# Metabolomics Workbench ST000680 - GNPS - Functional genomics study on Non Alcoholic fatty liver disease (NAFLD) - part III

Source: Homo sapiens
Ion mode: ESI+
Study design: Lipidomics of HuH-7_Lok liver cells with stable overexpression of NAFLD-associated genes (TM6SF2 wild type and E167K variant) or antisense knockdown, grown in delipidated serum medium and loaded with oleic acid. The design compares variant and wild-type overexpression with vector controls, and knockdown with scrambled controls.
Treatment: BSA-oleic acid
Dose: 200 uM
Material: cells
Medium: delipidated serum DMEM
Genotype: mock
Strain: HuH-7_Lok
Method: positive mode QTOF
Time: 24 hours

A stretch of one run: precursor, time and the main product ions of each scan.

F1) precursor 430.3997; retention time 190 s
ions <- data.frame(mz = c(59.0613, 59.0680, 123.1194, 149.0209, 311.2891, 329.2385, 342.2850, 389.2442, 389.2609, 413.3580, 430.4000),
  relInt = c(10, 6, 3, 9, 29, 50, 5, 20, 5, 5, 100))

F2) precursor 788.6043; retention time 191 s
ions <- data.frame(mz = c(184.0724, 309.2114, 310.2110, 367.2768, 383.2459, 443.2626, 444.2732, 503.2122, 603.5082, 603.5356, 611.4803, 636.4984, 647.4993, 654.5227, 668.5157, 728.4402, 728.5458, 752.4790, 770.5330, 771.5737, 771.5996, 788.5992),
  relInt = c(11, 4, 3, 3, 3, 12, 12, 2, 2, 2, 2, 2, 4, 2, 3, 3, 14, 2, 14, 3, 5, 100))

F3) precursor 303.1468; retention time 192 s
ions <- data.frame(mz = c(59.0639, 67.0561, 133.0981, 149.1321, 159.1151, 183.0090, 244.1174, 268.2363, 285.1799, 303.1471),
  relInt = c(3, 2, 1, 3, 3, 1, 1, 5, 3, 100))

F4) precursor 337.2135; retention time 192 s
ions <- data.frame(mz = c(59.0621, 236.1433, 254.1535, 279.0904, 319.3283, 337.2108),
  relInt = c(100, 2, 4, 23, 3, 89))

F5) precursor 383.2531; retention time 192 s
ions <- data.frame(mz = c(301.1403, 322.2327, 323.2253, 341.2385, 365.3213, 383.2512),
  relInt = c(14, 2, 100, 2, 9, 60))

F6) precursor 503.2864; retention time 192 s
ions <- data.frame(mz = c(309.2064, 323.2258, 324.2401, 341.2275, 383.2455, 443.1890, 443.2678, 443.3333, 444.2581, 468.3668, 503.2886),
  relInt = c(44, 100, 2, 3, 65, 5, 100, 2, 3, 3, 4))

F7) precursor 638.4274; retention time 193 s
ions <- data.frame(mz = c(59.0628, 337.0146, 339.2854, 339.3095, 367.3202, 367.3347, 385.3374, 394.0752, 497.3941, 504.2958, 526.1659, 526.1949, 581.2385, 582.2397, 582.2718, 593.3809, 603.5009, 603.5515, 620.3380, 621.3157, 638.4274),
  relInt = c(12, 1, 1, 1, 1, 2, 3, 1, 1, 1, 3, 4, 3, 12, 4, 1, 1, 3, 1, 4, 100))

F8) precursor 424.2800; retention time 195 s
ions <- data.frame(mz = c(237.1496, 266.1535, 323.2259, 364.2608, 383.2501, 424.2845),
  relInt = c(15, 4, 100, 3, 17, 40))

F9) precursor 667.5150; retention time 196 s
ions <- data.frame(mz = c(301.1393, 309.2097, 323.2256, 383.2447, 607.4954, 667.5189),
  relInt = c(2, 17, 46, 8, 69, 100))

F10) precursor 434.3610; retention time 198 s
ions <- data.frame(mz = c(95.0891, 119.0855, 135.1151, 145.1026, 159.1216, 211.1332, 233.1538, 255.1763, 289.2207, 313.2657, 353.3167, 353.3358, 361.2402, 371.3213, 374.2822, 381.3147, 393.2930, 399.3268, 416.3637, 417.2265, 417.3171, 434.3586),
  relInt = c(4, 4, 4, 6, 3, 4, 23, 3, 40, 7, 10, 5, 14, 5, 3, 34, 8, 100, 5, 11, 36, 61))

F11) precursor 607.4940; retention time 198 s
ions <- data.frame(mz = c(301.1426, 323.2263, 328.3110, 329.2400, 329.2627, 329.3197, 547.2339, 547.3411, 563.2614, 607.4864),
  relInt = c(100, 26, 3, 49, 16, 5, 3, 4, 11, 38))

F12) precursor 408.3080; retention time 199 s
ions <- data.frame(mz = c(81.0200, 136.0419, 149.0221, 149.1300, 150.0873, 164.1029, 167.0321, 178.1169, 192.1336, 206.1504, 220.1672, 221.1733, 222.1815, 248.1628, 249.1661, 250.1766, 266.1709, 279.1589, 294.1632, 362.3004, 391.2810, 408.3020),
  relInt = c(9, 5, 39, 3, 3, 4, 5, 6, 6, 8, 8, 61, 3, 4, 4, 67, 21, 4, 5, 18, 21, 100))

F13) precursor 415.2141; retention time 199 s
ions <- data.frame(mz = c(59.0631, 95.0877, 100.0435, 113.0609, 119.0840, 133.0712, 143.0839, 211.1532, 287.2376, 343.2624, 351.3148, 355.3036, 379.2927, 380.3065, 397.2975, 397.3245, 397.3466, 398.3159, 415.2104),
  relInt = c(3, 4, 4, 9, 78, 3, 12, 10, 34, 4, 21, 4, 26, 17, 48, 22, 7, 44, 100))

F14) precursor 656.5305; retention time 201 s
ions <- data.frame(mz = c(583.2620, 639.3182, 656.5311),
  relInt = c(6, 100, 11))

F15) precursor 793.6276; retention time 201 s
ions <- data.frame(mz = c(136.0457, 149.0250, 149.1321, 221.1738, 244.1915, 250.1805, 266.1710, 279.1512, 362.3077, 386.3328, 391.2838, 393.2995, 403.3613, 408.2982, 634.5134, 711.5098, 730.4299, 775.5074, 775.5496, 776.5707, 776.6059, 793.6343),
  relInt = c(3, 5, 3, 20, 6, 8, 5, 4, 7, 3, 15, 17, 4, 100, 9, 4, 3, 6, 7, 4, 10, 33))

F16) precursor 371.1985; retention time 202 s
ions <- data.frame(mz = c(55.0584, 57.0711, 59.0616, 71.0870, 83.0479, 83.0574, 88.1123, 101.0589, 111.0425, 129.0535, 147.0662, 241.1797, 259.1908, 330.2490, 353.2990),
  relInt = c(3, 6, 14, 8, 3, 2, 8, 20, 36, 100, 31, 34, 42, 3, 4))

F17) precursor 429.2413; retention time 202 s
ions <- data.frame(mz = c(59.0619, 88.1109, 107.0817, 147.0844, 383.3267, 388.2660, 411.3375, 411.3589, 429.2389),
  relInt = c(16, 1, 1, 2, 5, 2, 1, 1, 100))

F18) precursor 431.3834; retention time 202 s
ions <- data.frame(mz = c(59.0605, 147.0818, 175.1482, 244.1900, 349.2451, 395.3290, 399.3616, 413.3279),
  relInt = c(67, 20, 22, 9, 31, 49, 22, 100))

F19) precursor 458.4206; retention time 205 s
ions <- data.frame(mz = c(59.0612, 88.1133, 97.1064, 121.0675, 133.0835, 153.0213, 231.2178, 315.1843, 324.2060, 369.3190, 398.2876, 398.3127, 400.3611, 412.3685, 417.2803, 422.3092, 423.3265, 423.3535, 423.3740, 441.3136, 441.3551, 458.4144),
  relInt = c(12, 34, 2, 4, 2, 13, 4, 3, 6, 2, 10, 3, 7, 25, 3, 3, 12, 11, 10, 32, 16, 100))

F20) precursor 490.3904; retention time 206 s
ions <- data.frame(mz = c(88.1113, 100.1112, 151.1444, 219.2152, 279.1734, 307.1661, 367.3281, 391.2618, 430.2384, 455.3365, 473.2550, 490.3947),
  relInt = c(1, 40, 1, 4, 7, 2, 6, 6, 8, 13, 13, 100))

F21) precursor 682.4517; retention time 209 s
ions <- data.frame(mz = c(133.0633, 133.0791, 184.0770, 279.1254, 404.2851, 404.3521, 411.1814, 525.1656, 531.2603, 531.2910, 545.2444, 609.2502, 609.2736, 637.3291, 638.3110, 647.3212, 665.2999, 665.3306, 665.3593, 665.4340, 673.9938, 682.4536),
  relInt = c(10, 9, 9, 9, 9, 11, 22, 8, 53, 13, 6, 7, 16, 82, 9, 12, 9, 96, 72, 24, 12, 100))

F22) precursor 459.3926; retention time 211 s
ions <- data.frame(mz = c(59.0631, 69.0460, 88.1122, 89.0668, 89.1151, 301.1432, 313.2775, 316.1771, 367.4212, 399.2445, 399.2746, 399.2952, 399.3190, 399.3411, 424.3585, 424.3755, 441.3752, 441.3925, 442.2524, 442.3170, 442.3711, 459.3907),
  relInt = c(25, 10, 14, 3, 6, 78, 4, 5, 4, 12, 10, 4, 8, 7, 12, 7, 8, 19, 3, 11, 9, 100))

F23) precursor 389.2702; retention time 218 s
ions <- data.frame(mz = c(69.0732, 101.0608, 111.0467, 111.1145, 113.1294, 129.0553, 129.1270, 130.0580, 147.0647, 149.0220, 167.0331, 241.1806, 242.1750, 259.1889, 260.1924, 277.1358, 279.1556, 345.0182, 371.2945, 371.3221, 372.3169, 389.2675),
  relInt = c(5, 3, 8, 3, 3, 21, 4, 6, 6, 100, 14, 5, 3, 6, 7, 4, 8, 4, 3, 3, 71, 61))

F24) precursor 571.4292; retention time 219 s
ions <- data.frame(mz = c(59.0638, 71.0851, 85.1055, 89.0616, 133.0861, 177.1082, 221.1284, 265.1605, 293.1639, 293.2183, 385.3626, 413.2525, 413.2671, 428.2644, 562.9016, 562.9274, 571.4268),
  relInt = c(1, 1, 1, 5, 4, 9, 2, 2, 3, 2, 1, 5, 7, 4, 14, 16, 100))

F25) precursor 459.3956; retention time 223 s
ions <- data.frame(mz = c(59.0630, 88.1171, 109.0985, 119.0896, 121.1014, 135.1188, 137.1319, 147.1146, 161.1270, 177.1556, 216.1824, 232.2123, 246.1995, 286.2570, 301.1404, 325.2804, 401.3432, 424.3636, 441.3595, 442.3720, 442.3929, 459.3939),
  relInt = c(34, 1, 1, 1, 2, 1, 1, 1, 1, 1, 1, 2, 2, 2, 7, 1, 7, 18, 2, 3, 3, 100))

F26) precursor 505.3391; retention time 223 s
ions <- data.frame(mz = c(59.0623, 71.0831, 89.0648, 133.0873, 177.1115, 199.1302, 221.1324, 221.1481, 392.2855, 403.3572, 404.3562, 459.2874, 488.3676, 496.8709, 505.3385),
  relInt = c(7, 2, 3, 6, 1, 1, 2, 1, 15, 3, 5, 5, 16, 48, 100))

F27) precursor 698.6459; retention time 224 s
ions <- data.frame(mz = c(163.1497, 205.0754, 227.1227, 279.1557, 280.1559, 298.3073, 311.2548, 401.3412, 402.3444, 509.3808, 557.4080, 638.3104, 638.3461, 653.2562, 653.3139, 657.2974, 663.4324, 663.5487, 698.6354),
  relInt = c(4, 3, 4, 8, 9, 42, 5, 100, 11, 5, 7, 4, 16, 9, 7, 28, 4, 4, 46))

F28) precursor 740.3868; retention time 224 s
ions <- data.frame(mz = c(88.1130, 333.2866, 402.3331, 625.5005, 681.3785, 723.4037, 740.3869),
  relInt = c(11, 3, 3, 4, 1, 4, 100))

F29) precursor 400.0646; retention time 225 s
ions <- data.frame(mz = c(88.1100, 88.1150, 93.0735, 121.1047, 123.0877, 138.9609, 141.1004, 175.0130, 175.0223, 176.0190, 271.1541, 299.1383, 339.9750, 365.3028, 365.3257, 382.3102, 382.3246, 383.2025, 383.2841, 383.3014, 383.3182, 383.3435),
  relInt = c(11, 22, 6, 53, 27, 21, 7, 64, 16, 32, 10, 10, 44, 34, 57, 88, 47, 35, 24, 24, 100, 76))

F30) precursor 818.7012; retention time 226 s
ions <- data.frame(mz = c(401.3420, 800.5439, 801.6790),
  relInt = c(100, 3, 17))
